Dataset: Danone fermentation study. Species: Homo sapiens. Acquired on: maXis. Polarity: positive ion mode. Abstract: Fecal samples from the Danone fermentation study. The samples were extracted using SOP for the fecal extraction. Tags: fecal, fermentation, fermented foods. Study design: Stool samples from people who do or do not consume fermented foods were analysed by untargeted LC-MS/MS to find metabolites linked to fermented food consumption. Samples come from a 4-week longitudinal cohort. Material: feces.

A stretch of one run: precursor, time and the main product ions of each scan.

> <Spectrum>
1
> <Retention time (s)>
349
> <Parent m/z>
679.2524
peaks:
> 337.1044 = 100
> 365.1352 = 60
> 338.1081 = 20
> 366.1389 = 17

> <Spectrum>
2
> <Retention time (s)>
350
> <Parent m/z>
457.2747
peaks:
> 457.2769 = 100
> 149.0630 = 9
> 291.1603 = 8
> 455.3171 = 7
> 105.0339 = 7
> 265.1463 = 6
> 247.1299 = 6
> 441.3054 = 5
> 173.1306 = 4
> 149.1284 = 4
> 455.2755 = 4
> 105.0704 = 4
> 155.0052 = 4
> 97.1055 = 4
> 123.1144 = 4
> 439.2133 = 4
> 173.0208 = 3
> 154.9830 = 3

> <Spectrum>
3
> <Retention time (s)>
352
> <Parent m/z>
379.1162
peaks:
> 379.1185 = 100
> 163.0753 = 94
> 105.0343 = 36
> 195.1198 = 9
> 339.1888 = 7
> 133.0951 = 6
> 362.3185 = 6
> 105.0710 = 5
> 284.0948 = 5
> 125.0582 = 5
> 149.1340 = 5
> 163.0356 = 4
> 183.1139 = 4
> 203.0457 = 4
> 137.0952 = 4
> 277.1277 = 4
> 145.0995 = 4
> 233.1274 = 4

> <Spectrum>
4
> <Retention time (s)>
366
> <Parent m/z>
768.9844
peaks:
> 768.9855 = 100
> 766.5093 = 42
> 133.0848 = 32
> 767.0126 = 29
> 89.0597 = 15
> 247.2062 = 14
> 757.9977 = 7
> 407.2036 = 6
> 291.2304 = 6
> 392.2789 = 6
> 758.4974 = 6
> 87.0427 = 5
> 760.9710 = 5
> 765.4919 = 5
> 363.1783 = 5
> 121.0635 = 5
> 221.1424 = 5
> 147.0795 = 5

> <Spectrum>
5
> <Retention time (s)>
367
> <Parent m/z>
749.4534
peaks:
> 359.2942 = 100
> 749.4506 = 17
> 360.2972 = 12
> 341.2836 = 10
> 149.1326 = 10
> 135.1171 = 7
> 746.9733 = 7
> 195.1368 = 6
> 263.1993 = 6
> 163.1485 = 6
> 323.2740 = 6
> 177.1646 = 5
> 747.4754 = 5
> 249.1849 = 5
> 209.1535 = 4
> 223.1698 = 3
> 121.1010 = 3

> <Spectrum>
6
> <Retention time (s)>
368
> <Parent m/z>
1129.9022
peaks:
> 359.2947 = 100
> 753.6036 = 43
> 360.2979 = 26
> 754.6071 = 22
> 341.2841 = 11
> 735.5923 = 10
> 755.6113 = 6
> 323.2735 = 5
> 195.1380 = 5
> 736.5961 = 5
> 249.1850 = 4
> 149.1326 = 4
> 263.2010 = 4
> 163.1482 = 3
> 361.3006 = 3
> 209.1540 = 3
> 177.1636 = 3

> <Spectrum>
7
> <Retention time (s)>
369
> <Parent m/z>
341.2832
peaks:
> 163.0752 = 100
> 323.2737 = 50
> 105.0334 = 28
> 85.0655 = 16
> 187.1472 = 11
> 213.1626 = 11
> 324.2789 = 11
> 135.1177 = 9
> 131.0840 = 9
> 161.1312 = 8
> 241.1967 = 7
> 159.1171 = 7
> 81.0689 = 7
> 201.1657 = 6
> 149.1328 = 6
> 229.1954 = 6
> 227.1788 = 6
> 215.1769 = 5

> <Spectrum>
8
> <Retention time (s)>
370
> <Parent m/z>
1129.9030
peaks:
> 359.2945 = 100
> 753.6028 = 35
> 360.2978 = 27
> 754.6059 = 18
> 341.2839 = 11
> 735.5914 = 8
> 755.6104 = 5
> 195.1372 = 5
> 323.2724 = 4
> 263.2011 = 4
> 361.2998 = 4
> 163.1480 = 4
> 249.1852 = 4
> 736.5945 = 4
> 209.1536 = 3
> 149.1328 = 3

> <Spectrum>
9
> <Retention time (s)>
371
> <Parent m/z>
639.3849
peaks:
> 639.3849 = 100
> 637.4113 = 29
> 636.9073 = 26
> 133.0856 = 10
> 89.0578 = 8
> 628.3948 = 8
> 628.8972 = 7
> 221.1369 = 7
> 177.1134 = 7
> 291.2343 = 6
> 365.1369 = 5
> 247.2078 = 5
> 121.0653 = 4
> 265.1653 = 3
> 407.2021 = 3
> 199.1258 = 3
> 254.1422 = 3
> 144.0754 = 3

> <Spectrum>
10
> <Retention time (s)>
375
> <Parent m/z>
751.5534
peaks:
> 319.2243 = 100
> 357.2792 = 52
> 375.2915 = 37
> 455.3121 = 22
> 320.2267 = 22
> 358.2820 = 13
> 339.2675 = 12
> 749.5002 = 10
> 376.2910 = 9
> 749.4573 = 9
> 456.3166 = 7
> 393.2958 = 6
> 749.5724 = 6
> 161.1322 = 5
> 359.2902 = 5
> 175.1490 = 5
> 147.1175 = 4
> 195.1371 = 4

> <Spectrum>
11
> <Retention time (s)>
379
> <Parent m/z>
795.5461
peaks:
> 795.5413 = 100
> 793.5230 = 12
> 499.3359 = 7
> 791.5875 = 5
> 337.1060 = 4
> 365.1385 = 3
> 792.6000 = 3
> 792.5470 = 2
> 89.0567 = 2
> 481.3321 = 2
> 500.3393 = 2
> 349.2604 = 2
> 319.2254 = 1
> 338.1228 = 1
> 121.0659 = 1
> 496.3552 = 1
> 452.2340 = 1
> 501.3059 = 1

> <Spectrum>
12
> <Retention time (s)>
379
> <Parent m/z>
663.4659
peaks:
> 663.4661 = 100
> 661.4432 = 23
> 365.1367 = 21
> 661.3965 = 10
> 184.0730 = 8
> 366.1389 = 5
> 337.1098 = 4
> 661.9022 = 3
> 365.2711 = 3
> 89.0599 = 3
> 660.5142 = 2
> 137.1352 = 2
> 660.4155 = 2
> 124.9999 = 2
> 364.2516 = 2
> 495.2513 = 2
> 296.6985 = 2
> 367.2763 = 2

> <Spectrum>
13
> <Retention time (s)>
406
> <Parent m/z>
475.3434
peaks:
> 355.2625 = 100
> 356.2667 = 21
> 373.2716 = 19
> 309.2607 = 15
> 337.2541 = 14
> 473.3116 = 9
> 473.3365 = 8
> 201.1629 = 7
> 135.0793 = 7
> 227.1426 = 7
> 241.1550 = 6
> 147.1179 = 6
> 159.1171 = 6
> 149.1295 = 5
> 357.2634 = 5
> 133.1054 = 5
> 121.1068 = 5
> 233.1885 = 5

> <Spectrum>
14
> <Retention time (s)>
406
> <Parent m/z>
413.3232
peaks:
> 413.3236 = 100
> 395.3685 = 6
> 255.2097 = 3
> 411.3519 = 3
> 396.3759 = 3
> 411.3074 = 2
> 90.0900 = 2
> 397.3492 = 2
> 145.0991 = 2
> 213.1708 = 2
> 394.3598 = 2
> 129.0730 = 2
> 173.1329 = 2
> 91.0690 = 2
> 135.1135 = 2
> 149.0532 = 2
> 311.2686 = 2
> 185.1324 = 2

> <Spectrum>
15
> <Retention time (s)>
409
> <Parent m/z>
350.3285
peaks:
> 151.0967 = 100
> 333.2998 = 60
> 89.0600 = 42
> 334.3024 = 14
> 348.2945 = 9
> 133.0874 = 8
> 348.2552 = 8
> 152.1011 = 7
> 319.6762 = 4
> 99.1161 = 4
> 183.2104 = 4
> 332.2680 = 4

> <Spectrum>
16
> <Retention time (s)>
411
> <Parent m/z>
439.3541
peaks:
> 421.3506 = 100
> 239.1479 = 87
> 89.0607 = 51
> 133.0878 = 42
> 439.3598 = 35
> 123.1140 = 30
> 191.1792 = 26
> 421.3084 = 23
> 249.1846 = 23
> 422.3539 = 21
> 437.3187 = 20
> 217.1566 = 20
> 343.2620 = 19
> 177.1641 = 18
> 221.1361 = 18
> 423.2459 = 17
> 437.2090 = 17
> 121.0974 = 16

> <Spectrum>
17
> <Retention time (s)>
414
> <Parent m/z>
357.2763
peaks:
> 355.2816 = 100
> 163.0758 = 7
> 135.1181 = 4

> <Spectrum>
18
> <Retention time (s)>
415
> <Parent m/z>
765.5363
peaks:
> 765.5315 = 100
> 763.4733 = 4
> 89.0599 = 3
> 763.5179 = 3
> 345.2466 = 2
> 763.3421 = 2
> 689.4453 = 2
> 91.0662 = 2
> 355.2921 = 2
> 369.3123 = 2
> 162.1373 = 2
> 338.1034 = 2
> 724.8556 = 2
> 746.7466 = 2
> 133.0852 = 2
> 257.1446 = 2
> 337.1022 = 2
> 762.9550 = 2

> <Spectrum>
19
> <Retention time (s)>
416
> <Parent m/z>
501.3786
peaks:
> 501.3754 = 100
> 499.3359 = 12
> 397.2710 = 3
> 483.3793 = 2
> 481.3358 = 2
> 141.1293 = 1
> 137.0965 = 1
> 166.1261 = 1
> 195.1230 = 1
> 498.4264 = 1
> 337.7437 = 1
> 215.1440 = 1
> 467.3399 = 1
> 223.1721 = 1
> 416.1092 = 1
> 482.3633 = 1
> 109.1053 = 1
> 481.2997 = 1

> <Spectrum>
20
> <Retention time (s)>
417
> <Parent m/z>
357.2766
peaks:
> 355.2834 = 100
> 357.2793 = 49
> 215.1779 = 7
> 149.1347 = 5
> 161.1317 = 4
> 247.1702 = 3
> 159.1179 = 3

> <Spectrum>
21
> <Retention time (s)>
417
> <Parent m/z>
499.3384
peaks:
> 499.3395 = 100
> 397.2711 = 27
> 398.2747 = 6
> 497.2870 = 4
> 133.0881 = 3
> 497.3215 = 3
> 497.3680 = 3
> 463.3473 = 3
> 397.2226 = 2
> 359.2802 = 2
> 147.1131 = 2
> 90.0617 = 2
> 479.3719 = 2
> 89.0571 = 2
> 124.0800 = 2
> 434.2497 = 2
> 237.1795 = 2
> 277.7276 = 2

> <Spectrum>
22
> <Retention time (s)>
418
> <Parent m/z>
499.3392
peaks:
> 499.3390 = 100
> 397.2695 = 27
> 497.3485 = 7
> 479.3932 = 5
> 398.2843 = 5
> 89.0612 = 4
> 480.3995 = 3
> 496.4130 = 3
> 283.1710 = 3
> 237.0343 = 2
> 359.2824 = 2
> 475.8902 = 2
> 497.4008 = 2
> 141.0550 = 2
> 161.1364 = 2
> 497.4390 = 2
> 137.1329 = 2
> 407.3323 = 2

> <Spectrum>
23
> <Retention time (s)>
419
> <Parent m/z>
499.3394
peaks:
> 499.3362 = 100
> 397.2709 = 22
> 497.3327 = 12
> 479.3909 = 12
> 480.4012 = 10
> 398.2747 = 7
> 175.1517 = 6
> 177.1156 = 6
> 255.2133 = 6
> 97.0994 = 5
> 85.1016 = 5
> 357.1028 = 5
> 496.4003 = 5
> 497.4271 = 5
> 497.8340 = 4
> 127.0789 = 4
> 285.2751 = 4
> 431.2398 = 4

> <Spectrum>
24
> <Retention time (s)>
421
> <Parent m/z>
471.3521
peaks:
> 453.3394 = 100
> 469.3283 = 50
> 454.3365 = 41
> 263.2348 = 30
> 383.3324 = 26
> 143.0707 = 23
> 131.0758 = 20
> 433.3171 = 20
> 469.3928 = 20
> 173.1296 = 19
> 194.1631 = 19
> 422.1960 = 19
> 287.1898 = 18
> 99.1173 = 18
> 123.1207 = 17
> 367.3000 = 17
> 254.1284 = 17
> 378.9994 = 16

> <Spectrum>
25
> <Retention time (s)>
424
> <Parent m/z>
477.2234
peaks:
> 477.2247 = 100
> 475.3129 = 19
> 419.2308 = 19
> 133.1003 = 12
> 89.0588 = 12
> 363.1752 = 11
> 357.2798 = 10
> 307.1024 = 9
> 251.0410 = 8
> 165.0916 = 8
> 121.0995 = 6
> 457.3757 = 6
> 175.1313 = 5
> 343.2245 = 5
> 271.1674 = 5
> 358.2714 = 5
> 247.1637 = 5
> 276.2646 = 5

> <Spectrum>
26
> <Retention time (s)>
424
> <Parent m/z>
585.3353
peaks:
> 585.3307 = 100
> 307.0696 = 61
> 583.4189 = 59
> 567.4484 = 36
> 133.0868 = 35
> 570.3333 = 32
> 271.2623 = 29
> 567.4120 = 28
> 260.1129 = 26
> 197.1295 = 25
> 493.3015 = 25
> 373.2851 = 24
> 309.2541 = 23
> 583.3667 = 23
> 199.1146 = 23
> 307.0971 = 23
> 143.0828 = 22
> 157.1211 = 21

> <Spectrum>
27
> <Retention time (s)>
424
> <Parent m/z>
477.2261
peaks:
> 477.2238 = 100
> 475.3338 = 17
> 363.1757 = 12
> 357.2702 = 11
> 307.1107 = 10
> 475.2995 = 10
> 283.1692 = 9
> 251.0463 = 8
> 419.2320 = 7
> 413.3525 = 7
> 474.3222 = 5
> 302.2180 = 5
> 387.3254 = 5
> 237.2171 = 4
> 423.3164 = 4
> 301.2487 = 4
> 359.2951 = 4
> 188.1086 = 4

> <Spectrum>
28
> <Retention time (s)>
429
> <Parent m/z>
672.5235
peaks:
> 672.5253 = 100
> 177.1124 = 23
> 89.0622 = 22
> 655.4996 = 20
> 345.2391 = 19
> 669.4402 = 16
> 670.4219 = 13
> 401.3043 = 12
> 613.4036 = 10
> 140.1503 = 10
> 655.3698 = 9
> 463.8069 = 9
> 134.0846 = 8
> 213.1654 = 8
> 643.3846 = 8
> 669.6149 = 8
> 175.0773 = 8
> 212.1311 = 8

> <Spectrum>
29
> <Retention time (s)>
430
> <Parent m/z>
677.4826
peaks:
> 677.4811 = 100
> 365.1364 = 48
> 337.1034 = 33
> 366.1432 = 13
> 363.2493 = 4
> 675.4257 = 3
> 338.1100 = 3
> 134.0902 = 3
> 367.1383 = 2
> 675.4863 = 2
> 674.5168 = 2
> 441.3506 = 2
> 223.1415 = 2
> 151.1094 = 2
> 674.4496 = 2
> 325.2843 = 2
> 362.2373 = 2
> 455.3571 = 2

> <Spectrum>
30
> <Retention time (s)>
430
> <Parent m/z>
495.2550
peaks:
> 493.3304 = 100
> 495.2556 = 70
> 492.3712 = 9
> 439.1955 = 8
> 493.2330 = 8
> 365.3161 = 7
> 440.1914 = 7
> 89.0602 = 7
> 133.0848 = 7
> 475.2948 = 7
> 463.2706 = 7
> 184.1229 = 6
> 251.0461 = 6
> 493.5622 = 6
> 421.3623 = 6
> 480.4000 = 6
> 479.3861 = 6
> 195.1240 = 6
